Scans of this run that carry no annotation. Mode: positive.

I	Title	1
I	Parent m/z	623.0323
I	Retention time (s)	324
# m/z (Th), intensity
125.9932, 5
245.9373, 4
247.9346, 5
269.9366, 5
289.9417, 6
291.9395, 5
329.9551, 5
331.9538, 12
351.9591, 9
353.9549, 4
393.9679, 24
413.9758, 15
415.9699, 15
455.9866, 22
457.9807, 6
475.9935, 23
477.9891, 36
540.0048, 96
541.0084, 11
558.0174, 35
559.0222, 4
623.0316, 100
$$$$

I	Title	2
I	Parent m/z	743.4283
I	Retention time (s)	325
# m/z (Th), intensity
115.0848, 13
185.1247, 36
187.1411, 9
188.1454, 6
198.1243, 38
199.1226, 9
226.1177, 100
231.0962, 6
244.1260, 17
282.1436, 6
299.1659, 12
309.1539, 16
327.1641, 13
328.1628, 13
370.2641, 11
437.1981, 10
438.1812, 7
536.3796, 11
558.2975, 8
685.3941, 9
694.3721, 6
727.3762, 8
$$$$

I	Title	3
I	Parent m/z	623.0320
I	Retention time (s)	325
# m/z (Th), intensity
287.9454, 4
289.9431, 6
290.9295, 5
291.9381, 6
311.9474, 5
329.9562, 4
331.9538, 14
333.9485, 5
351.9585, 9
353.9547, 5
373.9629, 5
393.9684, 20
413.9761, 13
415.9724, 15
455.9865, 18
457.9828, 5
475.9940, 23
477.9883, 39
540.0062, 100
541.0090, 12
558.0167, 33
623.0330, 79
$$$$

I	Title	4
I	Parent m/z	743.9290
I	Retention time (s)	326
# m/z (Th), intensity
102.0576, 11
115.0880, 23
140.1087, 5
169.1305, 5
185.1281, 36
186.1303, 5
187.1438, 10
198.1216, 31
202.1223, 7
212.0999, 9
226.1171, 100
227.1237, 8
240.2332, 5
244.1311, 5
283.1375, 5
309.1522, 23
327.1678, 14
437.1867, 5
693.8928, 5
726.9212, 5
735.4193, 8
743.9260, 8
$$$$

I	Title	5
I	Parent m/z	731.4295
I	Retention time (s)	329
# m/z (Th), intensity
115.0866, 38
132.1002, 21
215.1377, 10
226.1182, 100
233.1486, 64
243.1109, 9
254.2401, 12
299.1695, 11
309.1606, 10
327.1653, 20
330.1593, 16
343.1975, 13
361.2046, 9
384.2646, 10
398.2918, 29
440.2465, 9
442.2338, 12
458.2588, 86
543.2568, 13
607.2571, 12
607.3102, 26
608.3083, 15
$$$$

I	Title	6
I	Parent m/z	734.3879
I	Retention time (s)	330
# m/z (Th), intensity
115.0875, 49
132.0975, 13
187.1440, 10
226.1169, 46
327.1610, 10
356.2692, 12
361.2078, 9
398.2797, 15
437.1902, 16
441.2308, 19
458.2606, 49
459.2726, 12
485.7097, 18
487.2121, 11
521.1898, 10
542.7532, 18
543.2534, 11
607.3027, 9
655.8143, 12
711.4055, 11
712.8717, 10
734.3851, 100
$$$$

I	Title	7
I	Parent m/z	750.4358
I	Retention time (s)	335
# m/z (Th), intensity
102.0575, 5
115.0869, 20
140.1064, 12
185.1297, 52
187.1432, 8
198.1230, 26
199.1317, 4
226.1180, 100
227.1209, 11
244.1295, 10
309.1549, 19
325.1864, 4
327.1656, 26
328.1642, 5
356.2783, 4
384.2738, 5
437.1926, 21
438.1987, 7
575.3247, 5
692.8850, 4
700.9078, 9
750.4417, 15
$$$$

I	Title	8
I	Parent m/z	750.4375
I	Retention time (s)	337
# m/z (Th), intensity
101.0740, 4
115.0873, 20
140.1069, 9
185.1281, 48
186.1308, 6
187.1464, 5
198.1232, 29
226.1178, 100
227.1209, 15
244.1276, 6
254.2474, 5
309.1552, 21
327.1633, 23
328.1668, 5
384.2742, 6
700.9075, 10
701.3948, 5
702.4036, 5
736.4465, 4
741.4360, 6
741.9289, 6
750.4373, 23
$$$$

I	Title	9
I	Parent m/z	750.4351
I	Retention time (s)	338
# m/z (Th), intensity
115.0873, 20
140.1069, 6
185.1281, 58
186.1279, 4
187.1411, 5
198.1233, 36
201.1227, 5
226.1180, 100
227.1228, 14
254.2496, 6
299.1735, 4
309.1545, 24
310.1532, 4
327.1661, 15
328.1631, 5
384.2774, 6
437.1946, 6
700.9114, 8
701.9125, 6
731.4537, 5
741.9249, 7
750.4387, 15
$$$$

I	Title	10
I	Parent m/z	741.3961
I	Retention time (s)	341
# m/z (Th), intensity
102.0577, 9
115.0890, 23
129.1057, 8
226.1195, 22
244.1283, 8
309.1487, 8
343.1990, 8
398.2965, 8
437.1902, 11
458.2389, 8
485.7214, 12
490.2393, 8
520.7322, 10
542.7620, 7
543.2518, 16
710.3845, 11
719.3997, 9
719.8821, 15
720.3845, 8
727.4045, 9
733.3936, 9
741.3959, 100
$$$$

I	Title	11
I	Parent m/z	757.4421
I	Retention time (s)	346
# m/z (Th), intensity
102.0589, 7
115.0873, 39
140.1044, 5
169.1344, 9
171.1119, 6
185.0870, 5
185.1282, 56
186.1278, 7
187.1436, 15
197.1290, 4
198.1239, 24
226.1181, 100
227.1187, 16
231.1013, 7
283.1403, 4
309.1576, 22
310.1541, 6
327.1646, 25
398.2885, 6
582.4081, 5
707.9099, 7
757.4521, 16
$$$$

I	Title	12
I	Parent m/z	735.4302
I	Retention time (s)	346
# m/z (Th), intensity
102.0572, 37
115.0869, 46
140.1118, 12
185.1283, 56
186.1301, 17
187.1424, 21
198.1244, 47
226.1184, 100
227.1153, 12
268.2673, 11
296.1608, 9
299.1658, 9
309.1565, 19
327.1413, 13
327.1705, 18
354.2613, 11
398.2868, 11
534.3562, 13
535.3461, 11
538.3913, 10
701.4459, 9
733.9145, 9
$$$$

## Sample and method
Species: Bacillus subtilis
MS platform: maXis
Strain: EA-CB0015
Genotype: morphotype T
Dataset: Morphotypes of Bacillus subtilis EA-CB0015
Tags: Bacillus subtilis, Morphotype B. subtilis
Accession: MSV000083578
